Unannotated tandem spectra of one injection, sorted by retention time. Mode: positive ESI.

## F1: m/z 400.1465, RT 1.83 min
122.0709 100
241.1113 20
400.1444 12
120.0474 10
115.0204 8
167.0916 7
123.0784 6
315.0937 5
124.0863 5
149.0811 5
118.0315 4
110.0698 4
120.0157 4
81.0442 4
97.9530 3
199.0583 3
154.0433 3
104.1437 3
200.2568 3
219.1230 3
202.8074 3
172.0914 2

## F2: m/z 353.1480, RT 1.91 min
219.0535 100
191.0586 43
209.0694 31
237.0642 25
307.1402 8
207.0520 7
151.0269 5
335.1205 5
189.0415 4
317.1115 3
321.1042 3
309.9666 3
59.0093 3
235.8366 2
291.1596 2
105.0846 2
60.9140 2
140.0799 2
75.0023 2
50.0464 2
72.9405 2

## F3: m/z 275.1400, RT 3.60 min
230.0785 100
275.1378 74
257.0921 5
257.1265 5
248.0924 4
268.0663 3
150.0204 3
85.9330 3
165.0934 3
63.0418 2
51.9412 2
60.0657 2
59.9496 2
54.9042 2

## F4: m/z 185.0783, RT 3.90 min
185.0784 100
157.1008 5
129.0686 3
157.0637 3
150.9766 2
125.0591 2
76.0373 2
152.0194 2
106.8691 2
122.9011 2
61.9924 2

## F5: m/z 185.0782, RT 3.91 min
185.0788 100
157.1003 6
157.0646 4
130.8934 3
125.0591 3
151.0239 2
111.9389 2

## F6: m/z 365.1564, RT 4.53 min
365.1556 100
321.1214 17
277.0944 12
233.0687 10
251.0793 8
207.0536 7
329.0738 4
347.1620 3
347.1201 3
332.6923 2
351.6732 2
104.9217 2
303.9239 2
84.0798 2
275.8965 2
231.1363 2
114.0043 2
268.7256 2
205.0136 1
83.9013 1
54.9745 1

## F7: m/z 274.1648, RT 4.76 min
256.1360 100
137.0650 76
232.2704 69
262.9361 68
90.8599 63

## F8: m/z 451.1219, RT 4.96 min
451.1213 100
331.1726 28
371.1629 6
393.1721 4
345.0310 3
115.0912 3
267.7196 3
82.9644 2
50.0532 2
123.1318 2
90.8644 2
343.2224 2
86.0960 2
323.8495 2
51.0454 2

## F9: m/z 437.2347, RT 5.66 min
437.2356 100

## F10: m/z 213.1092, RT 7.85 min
213.1093 100
185.0948 3
185.1311 2
198.1028 2
83.9062 1
209.1678 1
135.0151 1
55.0611 1

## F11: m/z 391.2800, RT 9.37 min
149.0230 100
359.1950 10
270.1348 8
373.1258 5
151.0749 5
343.2532 4
329.1329 4
345.1323 4
224.0419 4
262.7507 4
253.7171 4
167.0346 4
120.9258 3
190.1666 3
118.9298 3
50.9537 3
79.0582 3
65.9962 3
59.0904 3

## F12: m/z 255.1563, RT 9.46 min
255.1564 100
213.1081 5
209.1319 2
213.1273 2
200.0234 2
203.2608 2
67.8806 2
135.9462 2
112.1079 2
113.1335 2
167.0052 1
243.2128 1
104.0586 1

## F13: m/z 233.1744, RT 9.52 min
191.1421 100
173.1318 90
173.0949 82
187.1475 81
191.1036 76
159.1156 76
149.0944 69
205.0838 69
159.0800 67
187.1111 66
205.1218 61
215.1064 60
187.0749 51
177.0901 47
133.0999 46
107.0480 45
191.0692 45
145.1004 42
75.0609 41
78.9584 41
112.9689 41
82.9059 40

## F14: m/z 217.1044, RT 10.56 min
217.1041 100
157.1003 4
171.1164 4
199.1106 3
147.0795 3
189.0902 3
161.0954 2
189.1277 2
131.0856 2
202.0758 2
95.0015 2
75.9172 2
175.1105 2
171.0788 2
142.0781 2
116.9887 2
186.1283 2
73.9971 1
129.1243 1
107.8577 1

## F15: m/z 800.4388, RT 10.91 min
352.1495 100
226.1069 70
198.1120 60
283.1286 54
342.1654 36
370.1594 22
86.0956 17
437.2339 7
185.9587 7
660.9685 5
770.9929 5
292.7112 5
194.9185 5
201.1209 5
320.7451 4
732.3447 4
51.0077 4

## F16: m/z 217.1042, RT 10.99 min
217.1041 100
171.1156 5
202.0727 5
189.0897 4
189.1261 4
156.1365 3
199.0757 3
157.1003 2
133.0997 2
175.0752 2
214.8268 2

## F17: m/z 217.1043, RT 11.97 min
217.1042 100
171.1159 5
189.0895 2
173.9497 2
211.0662 2
87.9421 2
212.1963 2
157.1012 2
58.8902 2
119.9021 2

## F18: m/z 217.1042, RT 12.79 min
217.1044 100
159.0800 15
175.1112 2
157.1002 2
189.0902 2
189.1265 2
199.0737 2
179.1865 1
153.1466 1
199.1115 1
210.9716 1
163.9256 1
86.8913 1
171.0801 1
210.9542 1
91.8960 1
184.0902 1
72.0206 1
51.9362 1

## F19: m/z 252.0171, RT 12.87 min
229.0012 100
247.0098 51
186.1305 24
98.9526 22
72.8877 22
156.8004 21
121.8395 20
90.9568 19

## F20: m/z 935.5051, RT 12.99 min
822.4205 100
935.5037 77
723.3496 69
477.2306 57
453.2669 46
566.3522 39
364.1479 39
590.3112 37
823.4289 33
776.4144 32
705.3418 21
677.3430 20
392.1436 19
354.2000 18
724.3590 15
340.1843 15
410.1535 15
917.4839 14
505.2201 14
618.3081 13
804.4047 13
591.3130 11

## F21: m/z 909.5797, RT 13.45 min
211.1441 100
194.1174 26
259.1436 13
358.2132 10
322.2128 9
219.1484 7
310.2126 7
183.1491 7
120.0810 6
72.0802 5
140.0695 5
84.0799 4
171.1474 3
247.1418 3
138.1270 3

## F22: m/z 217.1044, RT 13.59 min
217.1045 100
91.0209 6
97.1010 5
175.1111 3
199.1109 2
77.0053 2
143.0862 2
98.1373 2
161.0958 2
105.0371 2
175.0739 2
189.1264 2
126.9387 2
184.2036 1
157.1013 1
62.9858 1
67.9137 1

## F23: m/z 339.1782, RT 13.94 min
339.1772 100
167.0319 11
205.0257 7
328.1026 7
188.8075 7
102.8848 7
199.1537 7
171.8100 6
67.9735 6
79.0926 6

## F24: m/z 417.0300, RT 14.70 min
255.1563 100
417.0276 26
325.0267 15
155.0684 10
139.0733 9
59.0492 8
307.7077 6
193.1128 5
129.9382 5
194.1044 5
322.1106 5
71.0884 5
273.2196 5
318.7515 4
98.0600 4
63.9122 4
56.9717 4
64.0198 4
58.0522 4

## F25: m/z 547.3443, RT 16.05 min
547.3430 100
149.0219 14
207.0640 11
205.9879 8
310.9675 7
494.6568 7
262.2447 7
80.0450 6
208.2555 6
57.0625 6
298.1359 6
383.3667 6
469.0862 6
87.0377 6
91.8620 6

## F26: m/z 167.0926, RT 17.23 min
167.0938 100
139.0975 53
122.0709 42
81.0444 11
150.0657 8
140.0810 5
107.0851 5
149.0951 4
125.0705 4
85.9056 3
140.9744 3
79.0540 3
72.0880 2
149.0238 2
79.9126 2
67.9953 2
59.9793 2

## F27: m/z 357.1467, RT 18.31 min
357.1469 100
181.2270 6
108.1417 5
157.9081 5
124.9659 5
90.8769 5
333.1960 5
76.0752 5
52.9371 5
80.0277 5
75.0648 5
77.9767 4

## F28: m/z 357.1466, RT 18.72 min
357.1460 100
210.0028 6
251.1316 5
313.0417 5
182.2255 5
111.0828 5

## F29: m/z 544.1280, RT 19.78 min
499.0690 100
405.0288 76
343.0735 41
423.0388 10
127.1209 8
453.9520 8
149.9929 8
317.1454 7
358.2831 7
251.7209 7
335.3763 6
50.9852 6
305.1566 6
110.8631 6
445.2535 6

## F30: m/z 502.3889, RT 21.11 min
353.2471 100
439.3197 77
195.1366 13
327.1933 8
243.1370 7
57.0697 6
167.1426 5
236.8718 5
455.1718 5
484.2137 4
160.1783 4
272.1326 4
117.0330 4
297.3580 4
198.9029 4
194.0789 4

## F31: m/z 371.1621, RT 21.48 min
371.1662 100
359.9966 12
80.9473 7
103.9858 7
133.0853 7
193.1890 7
222.0305 7
236.0913 6
67.9902 6
125.9752 6
57.9809 5

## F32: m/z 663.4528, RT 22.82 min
495.2650 100
439.2024 76
383.1402 28
551.3269 7
327.0778 4

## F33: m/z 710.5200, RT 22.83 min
497.2718 100
496.2677 96
440.2069 35
441.2080 31
553.3342 31
552.3302 14
495.2657 13
385.1468 8
135.9052 5
384.1433 5
119.1602 5
300.7643 5
439.2029 5
299.2616 5
199.0107 4
157.1119 4
63.0270 4
358.9471 4
195.1108 4
51.9341 4

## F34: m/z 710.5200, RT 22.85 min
497.2717 100
496.2687 90
441.2078 33
440.2055 30
553.3324 26
495.2640 20
552.3287 11
439.1979 10
310.2570 5
391.3250 5
496.2067 5
513.5586 5
384.1397 4
121.9509 4
403.0509 4
364.4286 4
98.1061 4
217.2732 4
198.1588 4
391.2802 4
548.8498 4
80.9031 4

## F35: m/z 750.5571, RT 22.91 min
453.2187 100
327.0779 92
579.3582 40
71.0848 11
705.4948 8
85.1002 6
292.1650 4
446.2748 3
596.0666 3
68.9314 3
188.2192 3
721.7471 3
199.0516 3
636.2864 3
246.9411 3
466.9184 3
319.9862 3
230.2809 3
413.3673 3
217.1124 3
131.0578 3
197.8278 3

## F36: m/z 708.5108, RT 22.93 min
495.2655 100
439.2031 34
551.3295 20
227.2013 11
328.0812 5
184.1333 4
683.7644 4
462.4995 4
383.1411 4
135.9203 4
232.1878 4
260.2915 4
130.0439 4
59.9443 4
494.9327 4
116.9211 4
202.7823 4
179.8050 3
68.9203 3

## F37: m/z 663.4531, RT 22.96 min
495.2654 100
439.2026 77
383.1402 25
551.3271 5
327.0795 4

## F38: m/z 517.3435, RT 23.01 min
265.0621 100
391.2039 21
71.0849 12
85.1003 8
230.1623 4
190.9220 4
144.0469 4
336.8622 4
125.9985 4
286.8988 4
91.0528 4
200.9025 4
75.8856 4
106.1194 4
97.1087 4
54.0721 3

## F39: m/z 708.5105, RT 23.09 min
495.2657 100
439.2030 41
551.3284 24
383.1407 4
329.0840 4
164.8869 3
155.1177 3
219.7758 3
272.3259 3
92.8975 3
126.1441 3
180.1106 3

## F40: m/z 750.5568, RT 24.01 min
327.0773 100
453.2181 93
579.3591 33
71.0854 16
85.1003 11
468.3340 6
575.7458 4
616.8716 4
419.8342 4
705.4960 4
316.3816 4
555.4491 4
453.1622 4
75.9598 4
283.7274 4
266.2881 4
52.8984 3
590.7467 3
89.1076 3
100.0710 3
149.0771 3
82.1126 3

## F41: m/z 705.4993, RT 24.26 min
327.0776 100
453.2189 39
85.1010 12
579.3523 5
71.0853 5
173.7892 5
306.7373 4
396.4095 4
416.4620 4
57.0696 4
69.9833 4
102.8921 4
317.0394 4
486.4713 4
62.0111 4
351.9273 4
58.0375 4
165.8159 3
234.1083 3
53.9110 3

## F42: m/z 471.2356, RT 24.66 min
471.2355 100
142.9384 18
386.1799 14
391.2748 6
466.9796 4
327.9043 3
234.9158 3
78.1019 3
153.0183 3
93.1254 3
351.2848 3
63.8948 3
319.0435 3
79.8926 3
69.8955 3
95.9936 3
98.9344 2

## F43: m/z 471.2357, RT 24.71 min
471.2353 100
142.9382 17
386.1816 17
415.2114 3
243.8824 3
168.0208 3
130.0271 3
317.6641 3
433.2868 3
242.9155 3
133.8844 3
179.9535 3
156.8895 3
124.8754 3
149.0530 2
68.0532 2
264.7546 2

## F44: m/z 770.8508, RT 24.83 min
226.9511 100
158.9637 52
90.9763 23

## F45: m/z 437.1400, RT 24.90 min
334.1671 100
432.1340 78
233.0830 72
246.0908 69
205.0517 60
191.0361 51
247.0990 48
207.0311 36
311.1509 33
232.0755 31
414.1243 31
203.0359 25
260.1066 21
273.1161 18
274.1228 18
116.9715 17
329.1612 16
221.0469 16
217.0516 15
231.0688 14
245.0858 14
409.1172 13

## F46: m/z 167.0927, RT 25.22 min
167.0938 100
122.0711 48
139.0974 45
125.0819 44
149.0229 10
79.0537 10
150.0654 9
81.0445 8
149.0585 6
121.0644 5
140.0820 3
139.0739 3
107.0853 3
107.9745 3
149.0957 3
133.0884 3
105.0331 3
121.1196 3
111.0798 3
98.0881 3

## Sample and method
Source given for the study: environmental samples
Mass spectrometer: Q Exactive
Preparation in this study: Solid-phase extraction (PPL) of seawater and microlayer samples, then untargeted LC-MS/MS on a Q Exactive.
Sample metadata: setting: seaspray mesocosm; extract: solid-phase extraction (PPL); material: sea surface microlayer
Title: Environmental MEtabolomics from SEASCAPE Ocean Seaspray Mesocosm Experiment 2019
